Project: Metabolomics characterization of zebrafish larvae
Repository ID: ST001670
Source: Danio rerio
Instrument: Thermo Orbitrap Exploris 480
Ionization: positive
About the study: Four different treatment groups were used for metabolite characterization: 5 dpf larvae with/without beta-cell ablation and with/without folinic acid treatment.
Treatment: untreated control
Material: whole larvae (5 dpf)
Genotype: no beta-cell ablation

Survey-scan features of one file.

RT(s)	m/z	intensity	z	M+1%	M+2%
436	248.149	1.2e6	1	14	-
436	454.238	1.0e6	-	-	-
436	290.135	9.4e5	1	10	-
436	214.163	7.2e5	-	-	-
436	186.076	7.1e5	-	-	-
437	336.067	9.4e5	-	-	-
437	428.037	6.3e6	1	12	-
437	443.056	7.7e5	-	-	-
438	98.071	1.5e7	1	4	-
438	124.087	4.6e6	1	5	-
439	84.044	8.8e5	1	14	-
439	321.116	5.0e7	1	1	4
439	308.091	1.2e7	1	11	4
439	320.112	8.7e6	-	-	-
439	532.152	3.6e6	1	7	-
439	404.145	2.8e6	1	20	-
439	241.155	2.1e6	1	14	-
439	319.109	1.9e6	-	-	-
439	634.115	1.3e6	-	-	-
439	212.033	1.0e6	-	-	-
439	519.127	8.1e5	-	-	-
439	639.073	7.6e5	-	-	-
440	154.074	7.9e7	1	0	1
440	148.060	5.8e7	1	5	1
440	153.071	7.1e6	-	-	-
440	136.064	5.1e6	-	-	-
440	130.050	5.1e6	1	5	-
440	84.044	2.3e6	1	5	-
440	89.055	2.1e6	-	-	-
440	107.065	1.9e6	-	-	-
440	102.055	1.7e6	-	-	-
440	152.068	1.2e6	-	-	-
440	359.096	8.6e5	-	-	-
440	365.110	8.5e5	-	-	-
441	114.066	1.1e6	-	-	-
442	423.079	1.2e7	1	9	-
442	132.077	1.7e6	-	-	-
442	81.045	1.1e6	-	-	-
443	304.149	2.4e8	1	0	1
443	212.043	1.4e8	1	4	1
443	303.146	4.3e7	-	-	-
443	515.186	1.3e7	1	5	2
443	302.143	1.0e7	-	-	-
443	322.077	4.4e6	1	13	3
443	607.292	2.8e6	-	-	-
443	514.182	2.6e6	-	-	-
443	301.140	1.8e6	-	-	-
443	726.221	1.6e6	-	-	-
443	213.040	1.5e6	-	-	-
443	205.101	1.5e6	-	-	-
443	326.132	1.1e6	-	-	-
443	286.139	1.0e6	-	-	-
443	606.289	9.7e5	-	-	-
443	200.120	8.1e5	-	-	-
443	405.010	7.7e5	-	-	-
443	90.055	3.6e6	-	-	-
443	268.128	9.3e5	-	-	-
444	98.071	5.8e6	-	-	-
445	162.076	2.8e6	1	6	-
445	104.071	1.8e6	1	4	-
445	114.066	1.5e6	1	5	-
445	229.118	1.4e6	-	-	-
445	233.113	1.4e6	1	8	-
445	134.045	5.1e6	1	4	-
446	508.003	2.0e7	1	12	3
446	664.117	3.4e6	1	26	6
446	269.073	3.4e6	-	-	-
446	523.022	1.5e6	-	-	-
446	256.082	1.1e6	1	17	-
446	192.097	1.0e6	-	-	-
446	811.146	8.7e5	-	-	-
446	336.080	8.6e5	-	-	-
446	285.085	7.4e5	-	-	-
447	257.141	1.3e7	-	-	-
447	204.134	9.9e6	1	8	-
447	692.166	4.4e6	-	-	-
447	256.137	2.6e6	-	-	-
447	691.164	1.9e6	-	-	-
447	219.134	1.7e6	1	9	-
447	81.045	1.0e6	-	-	-
447	259.156	9.8e5	-	-	-
447	259.129	9.1e5	1	29	-
447	243.026	8.9e5	-	-	-
447	235.092	8.2e5	-	-	-
447	219.098	7.8e5	-	-	-
447	98.071	6.6e6	1	4	-
447	85.076	7.3e5	-	-	-
448	110.027	2.0e6	-	-	-
448	203.139	1.4e6	-	-	-
448	161.092	1.1e6	-	-	-
448	148.060	8.9e5	-	-	-
448	215.139	7.7e5	-	-	-
449	81.045	9.8e5	-	-	-
449	277.096	1.7e6	1	9	-
449	484.976	1.1e6	1	9	-
449	362.156	8.9e5	1	16	-
450	94.062	5.4e6	-	-	-
450	613.159	4.8e6	1	24	11
450	639.209	3.5e6	1	5	10
450	626.184	1.4e6	1	15	10
